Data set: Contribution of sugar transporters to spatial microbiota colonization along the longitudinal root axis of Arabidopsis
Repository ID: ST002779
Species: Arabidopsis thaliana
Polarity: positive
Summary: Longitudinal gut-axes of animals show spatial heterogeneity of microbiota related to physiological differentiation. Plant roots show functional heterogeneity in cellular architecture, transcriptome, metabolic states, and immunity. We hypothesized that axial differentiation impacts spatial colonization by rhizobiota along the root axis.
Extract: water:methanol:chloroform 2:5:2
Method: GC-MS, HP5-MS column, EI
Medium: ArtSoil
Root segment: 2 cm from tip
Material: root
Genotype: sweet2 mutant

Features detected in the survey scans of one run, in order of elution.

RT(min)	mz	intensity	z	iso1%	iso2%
22.14	129.0	1.9e3	-	-	-
22.14	354.1	3.6e3	-	-	-
22.14	218.0	1.4e3	-	-	-
22.14	203.0	1.3e3	-	-	-
22.14	224.9	1.0e3	-	-	-
22.14	361.1	2.0e3	1	39	21
22.14	219.0	1.9e3	-	-	-
22.14	271.0	1.8e3	1	27	17
22.14	280.0	1.6e3	-	-	-
22.15	401.0	5.1e3	1	42	-
22.15	217.1	4.1e3	-	-	-
22.15	279.0	3.4e3	-	-	-
22.15	284.0	3.2e3	-	-	-
22.15	145.0	3.0e3	-	-	-
22.15	339.0	2.7e3	-	-	-
22.15	399.0	2.2e3	-	-	-
22.15	403.0	2.1e3	1	43	-
22.15	344.0	1.5e3	-	-	-
22.15	474.9	1.5e3	-	-	-
22.15	285.0	1.3e3	-	-	-
22.15	72.0	1.3e3	-	-	-
22.15	400.0	1.2e3	-	-	-
22.15	413.0	1.2e3	-	-	-
22.15	340.0	1.1e3	-	-	-
22.15	369.1	8.3e3	1	40	28
22.15	415.0	5.0e3	1	40	-
22.15	505.2	4.3e3	1	42	15
22.15	325.0	3.6e3	-	-	-
22.15	417.0	1.8e3	1	40	17
22.15	489.0	1.5e3	1	52	-
22.15	460.9	1.5e3	-	-	-
22.15	353.0	1.3e3	-	-	-
22.15	234.9	1.4e3	-	-	-
22.15	325.9	1.4e3	-	-	-
22.15	577.1	1.2e3	-	-	-
22.16	183.0	1.2e3	-	-	-
22.18	169.0	1.7e3	-	-	-
22.18	95.0	1.9e3	-	-	-
22.18	230.0	9.7e2	-	-	-
22.20	316.0	1.0e3	-	-	-
22.22	257.0	1.9e3	-	-	-
22.23	63.0	1.1e3	-	-	-
22.24	96.9	6.5e3	-	-	-
22.25	196.0	1.1e3	-	-	-
22.26	111.9	1.1e3	-	-	-
22.32	218.0	1.4e3	-	-	-
22.32	145.9	1.1e3	-	-	-
22.33	96.8	6.3e3	-	-	-
22.38	95.0	1.9e3	-	-	-
22.39	183.0	9.6e2	-	-	-
22.40	96.8	7.2e3	-	-	-
22.42	165.8	1.8e3	-	-	-
22.44	107.0	1.2e3	-	-	-
22.44	158.8	1.3e3	-	-	-
22.47	110.0	1.1e3	-	-	-
22.50	95.1	2.1e3	-	-	-
22.51	96.8	6.4e3	-	-	-
22.55	221.0	6.9e3	1	27	-
22.55	295.0	3.3e3	-	-	-
22.55	120.0	1.4e3	-	-	-
22.55	95.1	1.7e3	-	-	-
22.56	369.1	1.8e3	1	39	-
22.56	296.0	1.2e3	-	-	-
22.56	141.0	1.2e3	-	-	-
22.57	89.9	1.1e3	-	-	-
22.58	117.9	1.4e3	-	-	-
22.62	151.0	1.4e3	-	-	-
22.67	119.9	2.0e3	-	-	-
22.67	190.0	1.6e3	-	-	-
22.68	62.9	1.2e3	-	-	-
22.69	146.1	1.1e3	-	-	-
22.69	95.1	1.8e3	-	-	-
22.72	165.8	2.1e3	-	-	-
22.74	361.1	1.5e3	1	35	-
22.75	168.9	1.0e3	-	-	-
22.75	217.0	3.7e3	-	-	-
22.75	218.0	1.0e3	-	-	-
22.80	146.0	1.1e3	-	-	-
22.84	156.9	1.5e3	-	-	-
22.86	219.0	1.1e3	-	-	-
22.86	339.0	1.7e3	-	-	-
22.87	204.0	1.0e3	-	-	-
22.87	353.0	1.0e3	-	-	-
22.87	296.1	4.1e3	-	-	-
22.87	505.1	2.6e3	1	41	16
22.87	399.0	1.4e3	-	-	-
22.87	326.0	1.1e3	-	-	-
22.87	503.2	7.4e3	1	52	-
22.87	369.1	5.2e3	-	-	-
22.87	415.1	3.7e3	1	40	-
22.87	401.0	3.7e3	1	33	-
22.87	324.9	2.9e3	-	-	-
22.87	279.0	2.5e3	-	-	-
22.87	370.1	2.5e3	-	-	-
22.87	297.0	2.3e3	-	-	-
22.87	145.0	1.9e3	-	-	-
22.87	417.0	1.8e3	1	42	-
22.87	475.0	1.2e3	1	44	-
22.88	371.1	1.3e3	-	-	-
22.88	95.0	1.7e3	-	-	-
22.92	158.8	1.2e3	-	-	-
22.93	101.9	1.2e3	-	-	-
23.00	146.0	1.2e3	-	-	-
23.00	157.1	1.4e3	-	-	-
23.03	158.0	3.0e3	-	-	-
23.04	97.9	1.1e3	-	-	-
23.05	63.1	1.1e3	-	-	-
23.05	297.1	5.7e3	1	31	17
23.05	165.8	2.4e3	-	-	-
23.06	347.1	1.7e3	-	-	-
23.07	96.8	7.5e3	-	-	-
23.10	158.9	1.2e3	-	-	-
23.10	146.0	1.1e3	-	-	-
23.12	72.0	1.2e3	-	-	-
23.19	146.0	1.0e3	-	-	-
23.20	297.1	1.8e3	-	-	-
23.23	151.0	1.4e3	-	-	-
23.27	96.8	7.6e3	-	-	-
23.31	146.0	1.4e3	-	-	-
23.31	160.0	1.0e3	-	-	-
23.31	163.9	2.1e3	-	-	-
23.31	143.0	2.1e3	-	-	-
23.31	472.4	1.9e3	1	35	-
23.31	156.9	1.7e3	-	-	-
23.31	261.2	1.1e3	-	-	-
23.32	343.2	5.9e3	1	32	13
23.32	95.1	3.2e3	-	-	-
23.32	119.9	2.5e3	-	-	-
23.32	107.0	2.4e3	-	-	-
23.32	130.0	1.5e3	-	-	-
23.32	173.0	1.2e3	-	-	-
23.32	213.0	1.2e3	-	-	-
23.32	129.0	6.0e3	-	-	-
23.32	382.4	3.9e3	1	38	13
23.32	109.0	2.2e3	-	-	-
23.32	93.0	1.9e3	-	-	-
23.32	202.9	1.5e3	-	-	-
23.32	145.0	2.9e3	-	-	-
23.32	159.0	2.5e3	-	-	-
23.32	367.3	1.8e3	1	39	-
23.32	123.0	1.7e3	-	-	-
23.35	154.0	2.9e3	-	-	-
23.37	369.1	1.8e3	-	-	-
23.38	295.1	2.6e3	-	-	-
23.38	222.0	1.8e3	-	-	-
23.38	296.0	9.9e2	-	-	-
23.39	95.1	1.9e3	-	-	-
23.41	156.9	1.5e3	-	-	-
23.45	95.1	1.7e3	-	-	-
23.45	145.9	9.6e2	-	-	-
23.48	87.9	2.4e3	-	-	-
23.49	146.0	1.3e3	-	-	-
23.51	139.1	1.8e3	-	-	-
23.51	130.0	1.4e3	-	-	-
23.51	215.0	1.3e3	1	26	-
23.51	129.0	4.7e3	-	-	-
23.51	95.1	2.9e3	-	-	-
23.51	145.0	2.7e3	-	-	-
23.51	107.0	2.2e3	-	-	-
23.51	93.0	2.2e3	-	-	-
23.51	256.0	2.1e3	-	-	-
23.51	143.0	1.7e3	-	-	-
23.51	173.0	1.3e3	-	-	-
23.52	83.1	7.7e3	-	-	-
23.52	159.0	2.7e3	-	-	-
23.52	156.9	2.2e3	-	-	-
23.52	84.0	1.4e3	-	-	-
23.52	241.0	1.1e3	-	-	-
23.52	240.0	1.1e3	-	-	-
23.52	169.0	9.6e2	-	-	-
23.52	96.9	8.1e3	1	14	-
23.52	394.3	2.8e3	1	31	16
23.52	484.4	2.2e3	1	41	-
23.52	109.0	2.0e3	-	-	-
23.52	123.1	1.5e3	-	-	-
23.52	379.3	1.4e3	-	-	-
23.52	213.1	1.3e3	-	-	-
23.52	351.2	1.3e3	-	-	-
23.52	225.0	1.0e3	-	-	-
23.53	65.0	9.8e2	-	-	-
23.58	165.8	1.6e3	-	-	-
23.60	249.9	1.7e3	-	-	-
23.62	143.1	9.9e2	-	-	-
23.64	95.1	1.6e3	-	-	-
23.65	165.9	2.1e3	-	-	-
23.66	150.9	1.2e3	-	-	-
23.66	157.0	1.8e3	-	-	-
23.66	217.0	2.7e3	-	-	-
23.66	321.0	1.3e3	1	32	-
23.67	218.0	1.1e3	-	-	-
23.67	361.1	1.3e3	-	-	-
23.67	393.1	1.8e3	1	43	19
23.67	310.9	1.0e3	-	-	-
23.67	145.9	9.8e2	-	-	-
23.69	399.0	1.2e3	-	-	-
23.69	342.0	3.3e3	-	-	-
23.69	415.0	2.7e3	1	45	-
23.69	279.0	1.8e3	-	-	-
23.69	125.1	1.5e3	-	-	-
23.69	295.1	8.5e3	1	29	25
23.69	356.1	8.5e3	-	-	-
23.69	401.0	2.5e3	1	40	-
23.70	357.1	5.3e3	1	25	12
23.70	503.1	5.2e3	1	43	-
23.70	369.1	4.3e3	-	-	-
23.70	339.0	1.5e3	1	38	-
23.70	371.1	1.2e3	1	31	-
23.70	505.1	1.9e3	1	45	19
23.70	190.0	1.3e3	-	-	-
23.70	417.0	1.1e3	-	-	-
23.70	474.9	9.6e2	1	34	-
23.70	431.1	4.4e3	1	33	14
23.70	219.0	1.1e3	-	-	-
23.71	325.0	2.2e3	-	-	-
23.71	370.1	1.5e3	-	-	-
23.75	95.1	1.9e3	-	-	-
23.79	89.8	9.7e2	-	-	-
23.84	95.0	1.5e3	-	-	-
23.90	97.9	1.2e3	-	-	-
23.91	113.0	1.6e3	-	-	-
23.91	128.0	1.2e3	-	-	-
23.91	229.1	1.7e3	-	-	-
23.91	120.0	6.6e3	-	-	-
23.91	158.0	4.2e3	-	-	-
23.91	155.1	3.4e3	-	-	-
23.91	162.0	3.0e3	-	-	-
23.91	118.0	2.2e3	-	-	-
23.91	247.2	2.1e3	1	27	-
23.91	257.0	1.7e3	-	-	-
23.91	92.0	1.6e3	-	-	-
23.91	190.0	1.5e3	-	-	-
23.91	139.1	1.5e3	-	-	-
23.91	183.0	1.2e3	-	-	-
23.91	219.1	1.2e3	-	-	-
23.91	186.0	1.1e3	-	-	-
23.92	356.3	6.9e3	-	-	-
23.92	91.0	6.8e3	-	-	-
23.92	85.1	6.4e3	1	12	-
23.92	160.1	5.6e3	-	-	-
23.92	130.0	5.5e3	-	-	-
23.92	217.1	4.5e3	-	-	-
23.92	189.0	4.1e3	-	-	-
23.92	146.1	3.8e3	-	-	-
23.92	125.0	3.1e3	-	-	-
23.92	136.0	2.5e3	-	-	-
23.92	199.1	2.4e3	-	-	-
23.92	201.1	2.4e3	-	-	-
23.92	99.0	2.3e3	-	-	-
23.92	108.0	2.2e3	-	-	-
23.92	185.1	2.2e3	-	-	-
23.92	144.0	2.1e3	-	-	-
23.92	235.0	1.9e3	-	-	-
23.92	214.1	1.8e3	-	-	-
23.92	245.2	1.8e3	-	-	-
23.92	227.1	1.5e3	-	-	-
23.92	169.0	1.4e3	-	-	-
23.92	228.1	1.4e3	-	-	-
23.92	287.1	1.4e3	-	-	-
23.92	231.1	1.3e3	-	-	-
23.92	204.1	1.2e3	-	-	-
23.92	368.3	1.1e3	-	-	-
23.92	111.9	1.1e3	-	-	-
23.92	141.9	1.0e3	-	-	-
23.92	216.1	1.0e3	-	-	-
23.92	105.0	9.0e3	-	-	-
23.92	159.1	8.3e3	-	-	-
23.92	109.1	8.2e3	-	-	-
23.92	71.1	6.6e3	-	-	-
23.92	93.0	6.1e3	-	-	-
23.92	143.1	5.5e3	-	-	-
23.92	275.2	5.1e3	1	24	4
23.92	111.1	4.7e3	-	-	-
23.92	213.1	4.4e3	-	-	-
23.92	83.1	4.4e3	-	-	-
23.92	123.1	4.3e3	-	-	-
23.92	67.0	4.1e3	-	-	-
23.92	203.1	4.0e3	-	-	-
23.92	175.1	3.8e3	-	-	-
23.92	137.1	3.2e3	-	-	-
23.92	106.0	3.1e3	-	-	-
23.92	471.4	3.1e3	-	-	-
23.92	256.1	2.8e3	-	-	-
23.92	181.0	2.3e3	-	-	-
23.92	151.1	2.2e3	-	-	-
23.92	122.1	2.2e3	-	-	-
23.92	196.0	1.9e3	-	-	-
23.92	171.1	1.9e3	-	-	-
23.92	259.2	1.8e3	1	30	-
23.92	94.0	1.7e3	-	-	-
23.92	261.2	1.7e3	1	30	-
23.92	273.2	1.6e3	-	-	-
23.92	241.0	1.6e3	-	-	-
23.92	472.4	1.6e3	1	25	-
23.92	174.0	1.6e3	-	-	-
23.92	141.1	1.5e3	-	-	-
23.92	302.2	1.3e3	-	-	-
23.92	218.1	1.3e3	-	-	-
23.92	288.2	1.2e3	-	-	-
23.92	101.0	1.2e3	-	-	-
23.92	234.1	1.1e3	-	-	-
23.92	233.1	1.0e3	-	-	-
23.92	289.2	9.6e2	-	-	-
23.92	173.0	4.5e3	-	-	-
23.92	156.0	3.7e3	-	-	-
23.92	215.1	3.5e3	-	-	-
23.92	157.0	3.5e3	-	-	-
23.92	132.0	3.3e3	-	-	-
23.92	197.0	2.8e3	-	-	-
23.92	303.2	2.8e3	1	20	-
23.92	354.3	1.5e3	-	-	-
23.92	72.0	1.4e3	-	-	-
23.92	274.2	1.4e3	-	-	-
23.92	345.1	1.1e3	-	-	-
23.92	200.1	1.1e3	-	-	-
23.92	367.3	9.6e2	-	-	-
23.93	187.0	2.1e3	-	-	-
23.93	110.0	1.9e3	-	-	-
23.93	153.0	1.1e3	-	-	-
23.93	301.1	1.1e3	-	-	-
23.93	167.0	1.4e3	-	-	-
23.93	348.0	1.2e3	-	-	-
23.97	87.9	2.1e3	-	-	-
24.05	146.0	1.2e3	-	-	-
24.12	95.0	1.6e3	-	-	-
24.12	157.1	1.1e3	-	-	-
24.21	179.8	9.6e2	-	-	-
24.23	95.1	1.2e3	-	-	-
24.26	95.1	1.6e3	-	-	-
24.29	116.0	1.0e3	-	-	-
24.29	145.9	9.9e2	-	-	-
24.32	156.8	1.5e3	-	-	-
24.35	279.0	1.1e3	-	-	-
24.35	146.0	1.3e3	-	-	-
24.35	429.1	5.1e3	-	-	-
24.35	165.8	1.8e3	-	-	-
24.35	370.1	1.2e3	-	-	-
24.36	369.1	2.6e3	-	-	-
24.36	296.0	1.5e3	-	-	-
24.36	297.0	1.3e3	-	-	-
24.36	400.9	1.2e3	-	-	-
24.36	431.1	1.7e3	-	-	-
24.36	157.0	1.3e3	-	-	-
24.37	356.1	3.9e3	-	-	-
24.37	295.1	4.7e3	-	-	-
24.38	430.1	2.5e3	-	-	-
24.38	95.0	1.3e3	-	-	-
24.40	166.0	1.6e3	-	-	-
24.41	503.1	1.7e3	-	-	-
24.44	125.1	1.5e3	-	-	-
24.46	95.0	1.4e3	-	-	-
24.55	67.0	1.4e3	-	-	-
24.58	157.1	1.5e3	-	-	-
24.58	158.8	1.4e3	-	-	-
24.59	145.9	1.1e3	-	-	-
24.62	156.9	1.3e3	-	-	-
24.64	96.9	6.9e3	-	-	-
24.65	92.9	9.7e2	-	-	-
24.65	358.0	1.1e3	-	-	-
24.65	339.0	1.2e3	-	-	-
24.66	505.1	1.6e3	-	-	-
24.66	401.0	1.8e3	-	-	-
24.66	279.0	1.5e3	-	-	-
24.66	416.0	1.2e3	-	-	-
24.66	295.1	6.4e3	1	32	23
24.66	371.0	1.2e3	-	-	-
24.67	357.1	4.2e3	-	-	-
24.67	145.0	1.6e3	-	-	-
24.67	356.1	6.4e3	-	-	-
24.67	431.1	3.3e3	1	34	21
24.67	503.1	3.2e3	1	49	-
24.67	415.0	2.1e3	-	-	-
24.67	369.1	3.1e3	-	-	-
24.67	370.0	1.3e3	-	-	-
24.68	156.9	1.8e3	-	-	-
24.68	137.0	1.1e3	-	-	-
24.69	165.8	2.2e3	-	-	-
24.75	204.0	2.1e3	-	-	-
24.75	361.1	9.9e2	-	-	-
24.76	125.0	1.9e3	-	-	-
24.76	217.0	1.8e3	-	-	-
24.76	96.8	6.4e3	-	-	-
24.77	95.1	1.6e3	-	-	-
24.80	155.0	1.1e3	-	-	-
24.82	82.0	2.7e3	-	-	-
24.82	97.9	1.0e3	-	-	-
24.85	83.0	2.0e3	-	-	-
24.86	146.0	1.1e3	-	-	-
24.87	158.9	1.5e3	-	-	-
24.87	173.0	1.2e3	-	-	-
24.87	97.9	1.1e3	-	-	-
24.88	95.1	2.1e3	-	-	-
24.89	142.9	9.9e2	-	-	-
24.90	166.9	1.1e3	-	-	-
24.94	236.9	1.2e3	-	-	-
24.94	238.0	1.0e3	-	-	-
24.94	236.0	1.6e3	-	-	-
24.94	99.0	9.7e2	-	-	-
24.95	125.9	2.0e3	-	-	-
24.95	219.0	1.3e3	-	-	-
24.96	156.8	1.5e3	-	-	-
